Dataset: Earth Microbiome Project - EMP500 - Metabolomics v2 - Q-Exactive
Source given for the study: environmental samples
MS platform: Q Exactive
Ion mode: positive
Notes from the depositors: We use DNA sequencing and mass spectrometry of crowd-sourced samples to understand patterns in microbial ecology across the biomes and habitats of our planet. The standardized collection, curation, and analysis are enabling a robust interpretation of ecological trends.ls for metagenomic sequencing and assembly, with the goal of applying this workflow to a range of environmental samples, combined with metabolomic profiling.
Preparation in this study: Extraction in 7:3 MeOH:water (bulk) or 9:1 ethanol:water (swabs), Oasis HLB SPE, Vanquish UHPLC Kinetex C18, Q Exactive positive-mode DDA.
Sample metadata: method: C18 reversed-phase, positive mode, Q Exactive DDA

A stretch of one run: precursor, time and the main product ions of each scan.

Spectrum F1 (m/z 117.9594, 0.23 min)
peak_list:
  - [100.0243, 100]
  - [82.0139, 17]
  - [76.9332, 9]
  - [77.0085, 7]
  - [58.9982, 6]
  - [59.0734, 5]
  - [94.9435, 4]
  - [58.0656, 4]

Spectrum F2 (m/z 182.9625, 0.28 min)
peak_list:
  - [162.9937, 100]
  - [134.9988, 87]
  - [153.0094, 56]
  - [172.9780, 16]
  - [116.9881, 9]
  - [144.9830, 9]
  - [105.0033, 4]

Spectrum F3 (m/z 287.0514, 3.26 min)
peak_list:
  - [287.0527, 100]
  - [160.1335, 8]
  - [86.0965, 7]
  - [175.0861, 4]
  - [84.0808, 4]
  - [107.9856, 3]
  - [60.0814, 3]

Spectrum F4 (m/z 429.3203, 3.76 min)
peak_list:
  - [429.3184, 100]
  - [302.9496, 2]
  - [70.0652, 2]
  - [63.0921, 1]
  - [50.9176, 1]

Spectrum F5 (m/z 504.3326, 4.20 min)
peak_list:
  - [504.3316, 100]
  - [440.2740, 13]
  - [486.3171, 11]
  - [156.1018, 9]
  - [416.8920, 8]
  - [199.1472, 7]
  - [119.0367, 7]
  - [70.0653, 6]
  - [163.1103, 6]
  - [89.0083, 6]
  - [84.8854, 5]

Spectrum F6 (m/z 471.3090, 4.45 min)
peak_list:
  - [471.3059, 100]
  - [191.1431, 14]
  - [95.0854, 14]
  - [107.0856, 13]
  - [159.1168, 11]
  - [161.1329, 11]
  - [121.1011, 11]
  - [213.1637, 11]
  - [119.0852, 10]
  - [133.1010, 10]
  - [147.1161, 9]
  - [185.1327, 9]
  - [145.1008, 9]
  - [187.1480, 8]

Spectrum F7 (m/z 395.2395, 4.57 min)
peak_list:
  - [395.2408, 100]
  - [253.1953, 3]
  - [159.1171, 3]
  - [197.1311, 2]
  - [211.1483, 2]
  - [95.0855, 2]
  - [157.1013, 2]
  - [377.2296, 2]
  - [121.1012, 2]
  - [134.0960, 2]
  - [147.1172, 2]
  - [377.2809, 2]
  - [143.0858, 2]
  - [359.2740, 2]

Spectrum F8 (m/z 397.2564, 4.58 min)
peak_list:
  - [397.2557, 100]
  - [379.2459, 3]
  - [379.2996, 2]
  - [253.1950, 2]
  - [98.0962, 2]
  - [95.0853, 2]
  - [159.1158, 2]
  - [147.1163, 2]
  - [93.0697, 2]
  - [81.0697, 2]
  - [145.1012, 2]
  - [107.0848, 2]
  - [119.0854, 2]
  - [109.1012, 2]

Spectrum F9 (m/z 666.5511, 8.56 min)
peak_list:
  - [73.0650, 100]
  - [55.0547, 13]
  - [145.1221, 13]

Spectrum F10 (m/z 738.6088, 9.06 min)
peak_list:
  - [73.0651, 100]
  - [145.1223, 15]
  - [55.0547, 13]

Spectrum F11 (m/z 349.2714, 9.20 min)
peak_list:
  - [349.2717, 100]
  - [331.3115, 21]
  - [95.9521, 5]

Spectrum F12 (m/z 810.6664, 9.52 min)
peak_list:
  - [73.0651, 100]
  - [145.1223, 18]
  - [55.0547, 12]

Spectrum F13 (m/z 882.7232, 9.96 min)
peak_list:
  - [73.0650, 100]
  - [145.1222, 22]
  - [55.0547, 12]

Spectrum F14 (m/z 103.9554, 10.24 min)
peak_list:
  - [62.9294, 100]
  - [101.6154, 5]
  - [55.4524, 5]
  - [90.7664, 5]
  - [59.2434, 4]

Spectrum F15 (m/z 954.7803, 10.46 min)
peak_list:
  - [73.0650, 100]
  - [145.1221, 18]
  - [55.0547, 12]

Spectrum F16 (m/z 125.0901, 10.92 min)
peak_list:
  - [125.0903, 100]
  - [76.9054, 6]

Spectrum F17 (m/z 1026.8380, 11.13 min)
peak_list:
  - [73.0650, 100]
  - [145.1224, 14]
  - [55.0548, 13]

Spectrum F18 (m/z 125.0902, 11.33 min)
peak_list:
  - [125.0903, 100]
  - [83.0603, 8]
  - [88.9127, 5]
  - [64.9707, 4]

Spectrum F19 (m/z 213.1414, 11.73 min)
peak_list:
  - [213.1417, 100]
  - [145.0424, 33]
  - [129.0478, 27]
  - [195.1306, 19]
  - [197.1106, 7]

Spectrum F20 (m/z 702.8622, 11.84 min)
peak_list:
  - [226.9513, 100]
  - [158.9639, 53]
  - [90.9765, 51]
  - [362.9266, 11]
  - [294.9393, 3]

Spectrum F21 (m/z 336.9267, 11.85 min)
peak_list:
  - [64.9777, 100]
  - [200.9520, 13]

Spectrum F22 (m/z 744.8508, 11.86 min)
peak_list:
  - [200.9520, 100]
  - [64.9777, 43]
  - [336.9257, 20]
  - [241.1331, 9]
  - [98.0247, 8]
  - [294.3354, 7]
  - [429.6740, 7]
  - [708.3716, 7]
  - [408.8355, 7]
  - [546.2325, 6]
  - [172.7979, 6]
  - [127.1001, 6]

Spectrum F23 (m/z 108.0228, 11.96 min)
peak_list:
  - [85.0069, 100]
  - [67.9352, 29]
  - [94.0121, 13]
  - [86.0064, 11]
  - [68.9431, 3]

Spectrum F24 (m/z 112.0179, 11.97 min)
peak_list:
  - [89.0019, 100]
  - [70.9420, 74]
  - [98.0072, 51]
  - [88.9523, 36]
  - [88.0042, 11]
  - [106.9628, 8]
  - [97.0095, 5]
  - [71.9405, 5]

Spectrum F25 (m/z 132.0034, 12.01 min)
peak_list:
  - [72.9373, 100]
  - [88.0042, 89]
  - [122.0191, 69]
  - [113.9636, 61]
  - [90.9476, 52]
  - [97.0094, 51]
  - [90.9032, 47]
  - [89.0019, 39]
  - [62.9294, 37]
  - [99.0032, 35]
  - [121.9660, 34]
  - [98.0072, 21]
  - [115.9639, 18]
  - [108.9581, 12]

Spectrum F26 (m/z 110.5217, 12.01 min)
peak_list:
  - [87.0040, 100]
  - [88.0041, 14]
  - [77.9989, 11]
  - [96.0092, 9]
  - [97.0094, 7]
  - [72.9373, 5]

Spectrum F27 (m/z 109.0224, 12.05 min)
peak_list:
  - [87.0040, 100]
  - [86.0064, 78]
  - [67.9352, 47]
  - [77.9989, 11]
  - [96.0092, 10]
  - [77.0012, 9]
  - [95.0116, 7]
  - [72.9373, 5]
  - [90.9476, 5]
  - [70.9420, 3]
  - [68.9430, 3]

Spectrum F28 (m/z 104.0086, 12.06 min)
peak_list:
  - [97.0076, 100]
  - [62.9294, 42]
  - [78.9972, 16]
  - [99.0032, 7]
  - [60.9869, 5]

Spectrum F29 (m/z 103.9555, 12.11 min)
peak_list:
  - [97.0076, 100]
  - [62.9294, 27]
  - [78.9972, 19]
  - [60.9868, 8]
  - [99.0032, 8]

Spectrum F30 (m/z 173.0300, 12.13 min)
peak_list:
  - [150.0142, 100]
  - [122.0192, 66]
  - [149.9402, 29]
  - [132.0033, 15]
  - [99.0031, 12]
  - [90.9033, 8]
  - [131.9742, 7]
  - [131.9299, 7]
  - [167.9509, 3]
  - [113.9636, 3]

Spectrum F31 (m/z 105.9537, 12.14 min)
peak_list:
  - [64.9276, 100]
  - [97.0076, 75]
  - [78.9972, 12]
  - [99.0032, 6]
  - [60.9869, 5]
  - [64.9550, 5]
  - [105.9536, 3]

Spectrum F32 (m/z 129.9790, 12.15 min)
peak_list:
  - [87.0041, 100]
  - [113.9636, 26]
  - [96.0093, 12]
  - [77.9989, 10]
  - [88.9525, 10]
  - [97.0075, 9]
  - [70.9421, 7]
  - [111.9683, 5]
  - [86.0064, 4]

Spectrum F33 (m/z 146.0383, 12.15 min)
peak_list:
  - [122.0191, 100]
  - [123.0228, 85]
  - [123.9643, 72]
  - [124.0149, 36]
  - [121.9660, 22]
  - [122.9707, 20]
  - [118.9673, 19]
  - [97.0074, 16]
  - [62.9294, 14]
  - [64.9276, 13]
  - [142.0253, 6]
  - [105.9537, 5]
  - [104.0086, 5]
  - [116.9516, 4]

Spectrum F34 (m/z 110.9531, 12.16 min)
peak_list:
  - [88.0042, 100]
  - [87.0041, 69]
  - [97.0095, 65]
  - [69.9337, 15]
  - [70.9421, 12]
  - [96.0093, 9]
  - [67.9352, 8]
  - [77.9991, 8]
  - [69.9431, 6]
  - [88.9523, 5]
  - [51.9404, 5]
  - [90.9477, 4]
  - [72.9374, 4]
  - [99.0131, 3]

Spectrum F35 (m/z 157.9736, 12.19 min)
peak_list:
  - [125.0024, 100]
  - [106.9919, 45]
  - [97.0076, 38]
  - [78.9971, 8]
  - [115.9640, 6]
  - [134.9712, 5]
  - [75.9356, 5]
  - [116.9615, 5]
  - [102.0912, 4]
  - [117.9592, 4]
  - [74.9378, 4]
  - [129.9784, 4]
  - [111.9680, 4]

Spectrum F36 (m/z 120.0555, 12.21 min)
peak_list:
  - [120.0556, 100]
  - [97.0076, 68]
  - [78.9307, 18]
  - [96.9412, 10]
  - [78.9972, 7]
  - [102.0912, 6]
  - [70.9420, 5]
  - [102.0132, 5]
  - [104.0674, 3]
  - [103.9762, 3]
  - [61.9280, 3]
  - [60.9871, 3]
  - [59.0734, 3]
  - [71.9483, 2]
